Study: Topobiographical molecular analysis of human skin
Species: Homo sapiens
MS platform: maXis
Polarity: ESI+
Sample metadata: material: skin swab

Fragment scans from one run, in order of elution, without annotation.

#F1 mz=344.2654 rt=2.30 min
105.033 37
113.035 5
131.069 5
133.085 50
134.087 6
154.060 6
163.074 100
164.078 8
171.100 5
177.112 15
200.106 5
221.133 6
232.903 5
283.179 10
327.200 85
328.208 14
329.086 5
329.207 4

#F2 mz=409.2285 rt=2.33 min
129.101 53
133.018 60
183.060 70
189.121 56
193.054 60
207.142 53
213.075 63
214.922 65
223.092 53
224.127 65
226.042 53
227.056 100
234.097 58
238.120 53
251.089 56
262.146 53
399.172 56
406.688 56

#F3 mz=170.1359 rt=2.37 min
99.041 4
107.086 6
109.098 4
110.094 6
112.075 10
115.022 4
123.078 4
124.112 9
127.099 9
128.061 4
134.099 6
135.081 6
141.041 4
151.038 4
151.811 4
152.107 100
152.142 4
153.109 20

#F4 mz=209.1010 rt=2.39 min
109.065 47
119.087 37
123.080 49
125.060 60
131.083 47
149.057 100
149.097 87
153.037 34
167.978 36
169.075 39
185.050 36
189.051 39
189.126 36
190.085 34
193.990 44
198.030 39
207.095 39
207.135 57

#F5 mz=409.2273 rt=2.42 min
97.995 26
106.027 24
107.085 27
124.040 77
125.044 24
136.057 24
140.037 25
176.095 25
221.069 34
222.974 24
250.071 100
251.082 35
268.085 34
269.075 27
353.190 25
360.128 28
390.717 30
407.193 50

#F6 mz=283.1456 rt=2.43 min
125.059 13
130.072 8
137.058 8
162.023 13
168.073 9
171.032 8
179.111 8
187.109 14
191.080 9
194.055 8
224.142 8
235.059 8
243.237 11
252.186 8
253.115 9
265.141 21
266.145 17
281.134 100

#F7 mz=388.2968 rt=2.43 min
110.977 4
133.085 35
134.086 5
163.109 5
177.111 24
178.121 4
207.139 8
209.156 5
221.137 10
259.078 4
265.165 11
283.174 7
303.093 5
327.200 12
353.212 5
371.228 100
372.234 21
373.246 8

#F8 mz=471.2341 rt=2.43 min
105.068 39
119.053 41
121.063 38
129.098 38
146.871 36
163.136 34
189.055 36
209.055 36
209.082 56
213.043 41
240.054 36
243.087 100
244.089 41
261.117 38
265.177 41
283.086 34
285.130 47
469.181 70

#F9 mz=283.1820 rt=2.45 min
105.031 26
142.075 26
153.134 27
156.066 26
181.089 25
189.088 26
193.162 26
201.001 25
203.064 35
204.137 27
231.141 30
234.027 26
247.094 25
265.141 100
268.076 30
272.056 28
281.101 40
281.136 66

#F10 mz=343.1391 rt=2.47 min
105.033 56
106.036 13
116.067 9
140.047 17
151.006 8
154.077 9
163.075 100
164.074 21
181.048 31
184.161 7
187.065 9
218.073 13
249.174 8
251.091 8
255.115 8
325.099 19
336.142 7
341.201 11

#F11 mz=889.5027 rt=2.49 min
105.066 4
111.043 6
119.085 5
159.118 4
175.076 6
187.112 6
193.088 9
199.113 7
211.112 5
217.120 4
229.121 6
247.135 8
265.143 100
266.146 18
283.153 16
445.205 48
446.206 8
467.194 6

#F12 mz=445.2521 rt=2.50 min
105.069 4
111.043 4
119.087 3
131.084 3
145.054 3
145.103 3
147.079 3
159.076 4
167.106 5
193.086 4
211.116 4
217.120 4
245.144 3
247.133 15
248.137 7
265.143 100
266.146 27
267.147 8

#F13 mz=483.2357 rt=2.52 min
102.965 59
135.113 57
184.105 57
193.140 55
251.079 55
251.123 82
254.135 64
259.081 66
263.764 55
267.157 100
295.089 57
331.138 55
335.089 59
337.105 84
416.155 55
447.256 55
467.383 66
480.682 98

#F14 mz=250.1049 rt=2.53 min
91.015 30
91.051 30
98.975 31
107.047 27
112.993 31
122.975 27
124.993 27
137.033 30
165.092 26
173.040 32
173.095 26
175.081 27
184.055 27
184.086 30
193.063 100
215.132 31
219.019 34
235.056 26

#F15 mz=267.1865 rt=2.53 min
91.051 40
121.098 37
124.079 37
131.062 40
133.050 63
147.117 40
151.062 47
163.075 38
165.066 43
179.073 47
193.062 45
195.106 37
209.111 45
210.117 73
219.037 55
225.146 43
249.144 53
265.142 100

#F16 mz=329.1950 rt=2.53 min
105.031 18
107.049 100
117.068 13
127.037 13
131.048 20
144.058 14
145.065 28
149.059 99
149.097 37
173.061 12
197.096 16
203.077 15
207.098 15
215.069 19
215.106 34
233.083 14
233.117 17
275.127 13

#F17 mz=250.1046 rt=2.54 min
98.972 51
105.035 45
107.050 71
110.028 44
121.068 47
129.074 53
135.082 47
140.985 67
179.068 44
184.053 96
193.060 100
209.078 44
221.046 44
225.045 51
227.197 47
228.118 53
231.019 45
240.112 53

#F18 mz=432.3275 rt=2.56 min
133.086 28
134.088 6
151.041 4
175.097 7
177.110 12
184.072 6
221.138 10
239.147 4
241.155 4
305.066 4
309.191 4
310.196 6
371.226 15
402.225 4
415.251 100
416.253 20
429.212 4
430.206 9

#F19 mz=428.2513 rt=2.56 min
98.982 33
104.106 54
122.065 21
124.999 31
127.011 19
133.087 19
177.109 17
181.061 18
184.073 100
185.073 22
245.135 43
298.102 22
304.084 19
336.175 20
341.151 19
410.194 59
411.190 20
415.251 40

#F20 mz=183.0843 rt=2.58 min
95.049 29
96.050 3
97.028 10
100.100 3
108.022 5
109.025 7
123.044 100
124.046 14
125.024 9
136.124 3
140.045 35
141.048 7
144.044 3
155.070 47
156.033 3
156.071 8
168.055 3
181.047 4

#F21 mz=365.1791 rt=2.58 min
97.064 13
109.032 13
113.109 13
121.066 13
149.094 14
150.064 13
161.063 14
183.068 21
209.055 14
211.101 13
213.099 14
218.052 15
228.870 14
234.123 100
235.128 22
257.078 15
269.073 13
287.087 17

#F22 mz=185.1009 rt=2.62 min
94.044 5
109.065 6
110.035 8
111.045 8
112.016 9
123.043 14
123.078 6
125.059 40
127.038 11
140.048 9
151.081 5
153.055 100
154.061 23
155.037 6
155.067 18
157.086 5
170.057 70
171.060 13

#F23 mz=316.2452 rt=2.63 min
105.034 29
106.035 3
110.068 3
141.088 5
149.059 100
150.064 12
155.104 8
157.110 3
157.134 3
173.115 4
217.074 3
238.093 3
257.135 5
263.125 4
273.098 3
281.146 7
299.133 6
299.157 4

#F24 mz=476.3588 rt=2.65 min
133.086 21
134.089 4
145.052 3
177.113 22
221.139 9
251.131 3
265.166 7
297.148 3
303.111 4
309.193 3
327.198 6
337.108 3
371.226 4
391.113 6
415.255 3
459.280 100
460.283 12
461.286 6

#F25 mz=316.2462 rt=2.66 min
99.045 4
105.033 36
133.102 4
149.059 100
150.064 12
151.068 6
155.106 8
158.091 3
173.110 5
200.089 4
228.034 4
235.080 4
239.121 4
257.137 6
262.030 4
263.126 6
279.144 6
283.154 4

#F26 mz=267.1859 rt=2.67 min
115.054 7
116.060 5
128.061 7
129.072 3
141.069 7
142.077 3
145.063 2
155.060 3
171.046 3
187.074 8
189.088 3
204.078 2
219.101 4
221.117 3
231.104 4
249.112 100
250.116 15
265.141 7

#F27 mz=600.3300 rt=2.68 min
129.071 3
144.055 3
145.064 3
161.096 3
170.075 3
179.055 4
187.075 5
189.091 9
203.069 3
204.079 8
216.077 4
231.100 6
234.089 3
249.112 100
250.113 23
267.123 49
268.124 11
365.132 3

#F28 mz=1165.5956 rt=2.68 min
160.085 2
219.101 3
231.103 3
233.085 2
249.112 100
250.116 24
251.132 5
252.129 3
267.123 42
268.124 12
269.135 2
417.155 2
418.155 2
421.185 8
422.188 4
429.175 3
583.244 2
841.381 3

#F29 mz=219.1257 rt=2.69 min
103.053 32
105.033 16
115.053 43
116.062 20
117.070 18
118.070 17
128.062 33
129.070 29
131.047 31
131.087 22
155.063 21
157.064 32
159.079 21
174.069 35
189.091 100
190.093 30
191.105 18
201.092 56

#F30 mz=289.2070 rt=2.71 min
101.069 6
123.119 6
125.095 17
129.065 22
130.049 100
142.122 14
147.077 48
148.072 7
160.133 33
202.104 10
212.128 6
226.146 7
244.152 9
253.150 8
254.138 31
255.144 6
271.163 23
272.156 10

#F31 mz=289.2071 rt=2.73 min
99.045 13
123.115 23
125.095 15
129.065 14
130.050 100
131.054 15
142.125 12
143.089 23
145.049 12
147.077 34
160.134 37
175.111 15
202.108 16
245.147 19
253.161 16
254.140 24
255.142 15
271.165 22

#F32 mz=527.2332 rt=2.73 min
110.037 6
133.103 8
153.055 13
154.055 9
155.067 6
181.049 39
182.058 6
184.083 6
185.079 6
189.053 6
199.062 16
219.099 9
281.133 7
343.100 17
404.157 6
440.083 6
513.613 7
525.288 100

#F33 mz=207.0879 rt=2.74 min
91.054 5
118.039 5
119.049 26
120.052 4
123.079 3
147.044 54
148.045 7
149.024 4
157.038 6
161.061 3
164.049 3
175.038 100
176.043 14
177.045 4
179.071 5
180.073 3
189.088 3
192.042 15

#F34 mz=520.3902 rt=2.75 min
133.085 11
143.003 7
177.111 36
207.063 14
219.099 8
263.124 8
268.082 10
274.057 8
279.129 17
281.132 21
298.104 7
348.101 7
397.250 10
459.277 10
503.309 100
504.310 22
505.328 7
517.220 10

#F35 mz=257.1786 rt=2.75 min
105.072 7
111.080 100
112.082 13
119.083 7
123.016 7
128.108 6
129.066 57
130.053 16
147.078 37
157.058 7
163.075 8
177.086 7
179.107 8
183.104 7
207.099 7
225.110 13
240.122 11
243.121 7

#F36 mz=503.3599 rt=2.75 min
119.050 17
133.086 36
152.031 16
160.166 12
169.127 10
177.110 15
197.125 10
207.067 37
218.981 11
221.133 11
265.158 10
278.113 16
279.131 100
280.134 22
289.068 10
488.093 10
501.189 12
501.266 10

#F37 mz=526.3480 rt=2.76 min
165.084 43
181.048 100
207.062 49
217.105 40
268.082 59
279.130 70
281.141 59
282.136 40
283.152 46
303.089 52
305.085 49
312.100 43
316.152 46
337.102 40
401.308 41
412.199 40
419.138 41
498.150 41

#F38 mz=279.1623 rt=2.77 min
123.053 3
132.080 3
151.047 20
152.031 16
153.015 3
169.058 100
170.061 6
234.109 2
261.121 5
262.105 19
263.107 3

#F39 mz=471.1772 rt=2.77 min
135.044 5
175.036 4
181.047 5
191.076 7
207.066 18
208.073 6
225.075 14
247.058 100
248.062 15
249.061 9
265.068 19
266.075 5
317.050 8
325.134 5
434.164 4
461.123 4
468.226 4
469.235 5

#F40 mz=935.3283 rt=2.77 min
175.040 17
219.035 25
237.043 13
263.021 40
264.026 15
281.035 46
284.021 13
299.043 73
300.050 12
317.055 93
335.062 12
488.098 14
505.102 71
523.114 44
524.115 16
711.160 100
712.160 29
713.162 14

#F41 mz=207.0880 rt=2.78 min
89.036 2
91.054 3
118.041 3
119.049 21
120.052 4
121.029 4
147.044 44
148.045 4
149.093 5
157.038 4
175.039 100
176.041 13
179.069 6
192.042 14
193.047 2

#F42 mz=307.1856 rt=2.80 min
109.104 31
145.048 29
152.119 28
167.067 59
167.100 46
168.032 30
181.050 100
190.809 28
196.085 28
201.004 35
240.997 29
258.086 28
286.087 29
287.090 29
289.139 52
305.128 39
305.168 43
305.227 41

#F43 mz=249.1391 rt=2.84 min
115.054 46
128.063 29
129.068 34
131.051 26
131.086 24
144.059 34
159.080 32
161.095 23
173.058 33
187.073 100
189.092 35
204.077 71
206.095 25
219.098 31
221.113 32
231.100 34
232.104 27
247.097 29

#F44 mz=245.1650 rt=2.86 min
97.102 27
98.105 13
107.086 19
125.096 100
143.107 17
147.116 12
151.108 17
152.048 11
153.087 13
171.102 83
172.104 18
183.101 15
189.114 59
190.121 12
198.056 11
209.860 12
227.127 34
228.133 17

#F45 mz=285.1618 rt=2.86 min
123.082 29
135.119 27
137.056 30
141.096 27
143.098 29
179.010 30
187.095 34
203.089 27
208.104 36
210.105 26
210.140 30
213.113 26
217.085 27
245.138 34
249.147 37
251.134 28
265.151 62
283.148 100

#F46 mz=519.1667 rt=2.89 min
93.068 40
141.072 42
147.044 40
159.073 49
181.051 73
221.028 42
234.965 40
237.091 42
257.059 40
261.111 49
267.161 100
276.019 42
352.133 42
411.089 44
421.167 45
475.264 42
501.080 42
504.489 45

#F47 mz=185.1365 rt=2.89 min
104.145 33
105.070 25
107.085 28
121.099 25
123.043 28
127.006 34
127.096 32
127.974 27
129.074 25
133.058 32
140.035 29
141.953 25
142.063 100
146.108 29
147.115 30
151.074 34
153.056 44
170.064 33

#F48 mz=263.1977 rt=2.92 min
119.051 5
126.041 4
131.037 7
145.014 4
154.074 14
182.106 100
183.109 8
184.102 4
193.075 6
201.076 4
219.090 5
225.060 4
235.061 7
237.103 8
243.178 4
247.080 4
251.080 5
261.110 5

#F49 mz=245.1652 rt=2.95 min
97.100 13
107.086 11
125.096 96
126.099 23
135.082 11
143.106 7
153.090 9
154.092 8
171.101 100
184.157 8
185.121 6
189.111 64
190.118 8
201.080 6
227.129 66
228.130 12
230.165 6
237.100 13

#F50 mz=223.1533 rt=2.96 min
92.058 29
107.066 28
121.099 34
137.065 37
147.045 28
163.136 100
180.089 27
193.077 40
201.088 38
202.997 29
207.066 33
207.137 49
212.084 30
214.121 84
215.077 27
215.121 44
217.932 33
219.083 27

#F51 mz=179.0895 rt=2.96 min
101.096 7
105.070 10
107.048 13
107.069 29
108.051 8
118.041 15
119.050 12
120.053 8
133.064 9
136.048 11
146.037 7
147.044 100
148.047 13
161.059 33
162.062 7
163.067 8
163.133 53
164.138 7

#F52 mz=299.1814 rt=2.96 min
91.055 6
105.071 8
107.085 25
111.043 27
129.055 37
135.080 100
136.084 10
143.087 4
147.064 19
148.065 5
165.074 17
183.100 5
202.106 5
257.246 5
265.139 4
271.162 4
280.203 4
297.123 8

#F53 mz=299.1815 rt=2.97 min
93.967 9
103.047 11
105.068 24
107.086 28
111.043 11
123.043 10
129.053 33
135.079 100
137.058 14
147.063 19
165.080 16
176.103 9
183.102 17
239.100 9
249.149 14
257.245 16
263.085 10
297.173 11

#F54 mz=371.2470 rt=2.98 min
91.054 10
105.069 11
107.048 8
107.084 13
121.102 11
122.072 18
133.102 100
134.105 21
135.079 10
137.095 54
149.132 19
173.134 8
185.109 8
191.143 73
192.145 12
209.153 41
210.155 11
369.227 14

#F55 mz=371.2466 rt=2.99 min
117.069 9
121.101 19
133.100 91
134.104 24
137.095 44
149.131 19
150.132 10
163.146 9
171.064 10
191.142 100
192.147 18
209.073 9
209.153 45
219.063 10
219.135 10
236.141 17
369.168 15
369.224 41

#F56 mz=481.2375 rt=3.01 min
103.054 9
122.037 22
123.042 9
137.059 100
181.096 8
194.072 17
222.068 8
237.096 11
266.087 8
285.111 29
295.098 8
297.112 56
298.117 13
315.120 10
421.160 34
422.173 12
433.165 24
434.174 10

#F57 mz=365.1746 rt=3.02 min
124.083 58
137.061 87
141.109 56
155.034 84
155.111 67
157.053 62
157.076 53
160.987 60
167.088 67
185.150 56
219.066 56
235.126 53
236.138 89
243.096 100
247.100 56
272.108 58
311.149 56
319.178 56

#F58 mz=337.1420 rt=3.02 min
105.033 69
109.069 66
123.089 80
135.059 74
144.083 69
163.074 74
165.058 71
179.105 74
193.084 77
200.033 74
201.075 66
216.982 66
220.142 77
223.818 69
240.054 71
283.149 83
330.252 80
335.177 100

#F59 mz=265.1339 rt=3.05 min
100.974 25
103.056 22
125.093 23
145.097 23
150.091 22
155.111 30
156.061 29
173.058 50
187.082 29
187.109 23
189.090 37
205.085 100
210.137 38
217.087 32
245.070 76
247.099 32
250.255 22
263.126 84

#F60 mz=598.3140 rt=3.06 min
173.075 11
187.079 11
209.048 21
227.059 32
235.092 13
245.068 31
263.077 23
265.106 16
265.139 9
266.116 13
323.146 9
325.098 9
343.104 10
358.134 11
401.162 17
415.165 100
433.178 11
553.529 9

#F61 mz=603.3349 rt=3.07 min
110.097 5
167.067 7
209.050 20
227.059 24
228.059 7
245.069 57
246.073 6
263.016 5
263.077 19
265.143 7
294.146 5
307.151 10
365.139 12
415.163 100
416.164 22
417.173 9
434.180 7
445.208 5

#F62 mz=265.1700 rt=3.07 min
99.044 19
109.067 15
121.101 16
128.060 15
149.094 15
156.051 20
167.104 25
173.058 39
191.105 24
205.084 20
209.117 100
210.116 17
220.821 13
231.136 18
249.149 32
250.155 13
263.079 16
263.123 19

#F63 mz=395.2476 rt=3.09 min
119.087 33
151.081 32
156.103 33
161.073 32
224.121 32
235.095 65
237.078 32
238.123 33
241.102 32
259.122 46
261.036 32
284.110 33
284.851 33
301.089 34
311.177 34
311.682 35
312.173 51
393.187 100

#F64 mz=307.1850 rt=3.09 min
105.068 37
123.084 31
125.095 23
134.058 28
142.082 30
153.055 22
162.071 24
184.110 23
190.093 23
199.092 23
201.083 23
237.066 24
247.089 32
247.122 27
251.092 26
275.167 25
291.161 36
305.134 100

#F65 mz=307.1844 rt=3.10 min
105.037 28
107.050 47
130.044 23
143.097 22
168.089 26
175.115 25
185.085 26
214.078 26
222.078 30
234.088 22
237.051 24
247.089 25
265.145 24
270.216 27
273.113 45
273.161 29
291.150 24
305.137 100

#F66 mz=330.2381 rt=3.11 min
105.033 35
106.064 10
115.090 10
125.106 10
136.057 10
137.058 16
149.059 100
150.064 14
155.109 27
163.072 14
207.102 11
208.101 13
268.095 15
275.118 11
277.181 10
295.163 16
311.087 11
313.177 17

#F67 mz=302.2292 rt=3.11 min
91.057 10
99.047 9
107.083 13
130.049 22
137.063 11
147.077 37
167.105 16
189.129 14
201.047 9
202.111 17
207.132 21
209.117 42
212.151 10
231.137 13
249.147 47
265.126 10
267.157 100
268.159 38

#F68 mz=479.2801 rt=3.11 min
107.049 100
121.064 30
129.059 18
133.065 15
137.059 27
147.078 16
151.072 23
173.059 19
175.076 16
187.110 24
188.114 19
217.092 15
253.082 15
265.137 29
281.154 59
287.128 15
299.164 21
331.157 27

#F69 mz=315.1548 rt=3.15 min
105.033 36
106.037 4
107.050 4
149.059 100
150.063 19
150.125 4
165.127 4
181.048 4
184.161 4
190.079 4
200.151 5
202.088 5
235.236 4
252.129 4
259.177 5
274.096 4
295.085 4
297.176 4

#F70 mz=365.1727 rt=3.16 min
142.130 39
150.070 37
150.098 37
167.067 67
171.065 43
173.090 40
203.064 36
243.093 44
248.141 100
250.053 37
278.183 40
289.149 39
291.154 47
308.234 40
319.100 37
347.192 41
363.187 73
363.220 39

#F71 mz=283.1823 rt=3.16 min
119.085 46
122.105 32
143.113 29
145.098 29
163.067 31
165.072 29
167.142 40
174.070 33
180.989 29
181.062 35
187.155 29
189.092 31
197.016 30
202.119 38
253.085 100
262.069 31
265.150 33
281.141 63

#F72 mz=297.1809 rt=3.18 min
99.042 5
103.054 5
105.070 11
106.073 5
107.049 38
115.056 6
127.074 5
133.064 100
134.068 14
135.079 8
161.133 7
177.091 7
177.125 5
191.107 6
207.056 6
245.157 5
282.176 5
295.190 6

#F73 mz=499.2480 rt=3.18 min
107.048 26
133.061 33
181.049 100
232.130 19
247.071 18
269.088 21
283.062 19
325.090 36
335.192 19
337.106 90
338.107 27
343.104 31
369.115 19
449.260 19
496.191 44
496.695 33
497.189 31
497.226 26

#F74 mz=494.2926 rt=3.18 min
99.975 11
107.048 91
133.065 50
134.068 23
137.021 11
149.061 15
151.037 20
177.094 18
181.050 18
191.107 16
221.057 11
273.116 10
295.133 12
297.147 51
298.154 16
315.160 100
316.158 37
333.134 11
